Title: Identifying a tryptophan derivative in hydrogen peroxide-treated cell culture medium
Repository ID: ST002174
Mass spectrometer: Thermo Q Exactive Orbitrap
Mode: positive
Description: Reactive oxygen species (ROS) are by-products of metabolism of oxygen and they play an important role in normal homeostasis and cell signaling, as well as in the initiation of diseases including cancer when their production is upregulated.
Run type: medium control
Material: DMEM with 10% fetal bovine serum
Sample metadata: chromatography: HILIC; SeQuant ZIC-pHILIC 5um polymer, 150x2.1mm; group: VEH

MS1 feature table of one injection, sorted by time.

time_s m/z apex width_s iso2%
182 482.3230 1.1e5 19 -
182 606.3685 9.5e4 26 -
182 650.3945 9.1e4 23 -
182 438.2969 8.7e4 19 -
182 214.1796 8.7e4 13 -
182 436.3540 8.4e4 14 -
182 181.1219 8.2e4 25 -
182 239.1636 8.1e4 17 -
182 251.1270 7.6e4 10 -
182 195.1376 7.5e4 23 -
182 304.1800 6.7e4 16 -
182 500.3520 6.5e4 16 -
182 332.0843 6.5e4 7 -
182 223.1324 5.3e4 18 -
182 224.1276 5.0e4 11 -
182 172.1693 5.0e4 10 -
184 359.9869 2.9e5 28 -
184 269.0986 2.1e5 17 -
184 480.3439 1.7e5 20 -
184 298.1852 1.6e5 11 -
184 398.2740 1.0e5 12 -
184 608.3842 8.5e4 11 -
184 738.5800 8.0e4 24 -
184 258.2785 7.8e4 14 -
184 260.1848 7.7e4 16 -
184 121.1013 7.1e4 15 -
184 200.1641 6.7e4 12 -
184 502.2915 6.0e4 9 -
184 243.1585 5.2e4 10 -
186 351.1548 3.2e5 20 -
186 123.0806 2.5e5 16 -
186 482.3593 2.5e5 18 -
186 494.3229 1.6e5 17 -
186 149.0595 1.4e5 8 -
186 562.3421 1.3e5 19 -
186 239.0301 9.7e4 12 -
186 218.1536 8.9e4 11 -
186 267.1584 8.5e4 21 -
186 268.2110 7.6e4 10 -
186 292.1744 6.2e4 10 -
186 207.1375 5.2e4 9 -
186 219.1376 4.9e4 10 -
186 540.8304 4.9e4 15 -
187 213.1025 3.3e5 11 -
187 88.0221 2.8e5 18 -
187 361.9848 1.2e5 24 -
187 211.0962 1.0e5 12 -
187 290.1589 8.8e4 11 -
187 246.1693 7.2e4 15 -
187 227.1637 6.6e4 16 -
187 254.1590 6.2e4 10 -
187 169.1334 5.4e4 8 -
187 206.1171 4.7e4 12 -
187 219.0615 4.7e4 5 -
188 169.0858 1.2e5 16 -
188 211.1325 1.1e5 27 -
188 437.3475 9.8e4 6 -
188 604.3530 7.2e4 15 -
188 270.1116 7.1e4 25 -
188 137.0960 5.9e4 11 -
188 383.2165 5.4e4 25 -
188 324.2007 5.2e4 13 -
188 692.4051 4.9e4 7 -
189 223.1535 3.6e5 11 -
189 196.1441 2.3e5 9 -
189 240.1798 2.1e5 9 -
189 216.1952 2.0e5 11 -
189 371.3255 1.9e5 15 -
189 253.9787 1.8e5 29 -
189 214.1566 1.5e5 12 -
189 130.0321 1.2e5 16 -
189 285.0934 1.2e5 15 -
189 97.0652 1.1e5 32 -
189 560.3264 1.0e5 8 -
189 204.1378 9.7e4 10 -
189 468.3075 9.1e4 15 -
189 314.2161 8.7e4 12 -
189 425.3111 6.5e4 6 -
189 325.2213 6.1e4 9 -
189 276.1796 5.9e4 13 -
189 182.1173 5.3e4 19 -
189 193.1219 5.0e4 25 -
189 303.1728 4.8e4 8 -
189 180.1591 4.3e4 6 -
191 183.1013 3.5e5 10 -
191 215.0956 2.4e5 9 -
191 253.1638 2.3e5 9 -
191 520.3310 2.1e5 11 -
191 360.0597 1.7e5 10 -
191 340.2320 1.7e5 10 -
191 230.2472 1.5e5 14 -
191 564.3578 1.4e5 13 -
191 257.1058 1.3e5 10 -
191 336.1187 1.2e5 16 -
191 224.0192 1.0e5 10 -
191 516.3005 9.8e4 10 -
191 540.3291 9.6e4 21 -
191 556.3963 9.3e4 16 -
191 227.1272 9.2e4 30 -
191 229.1428 8.9e4 23 -
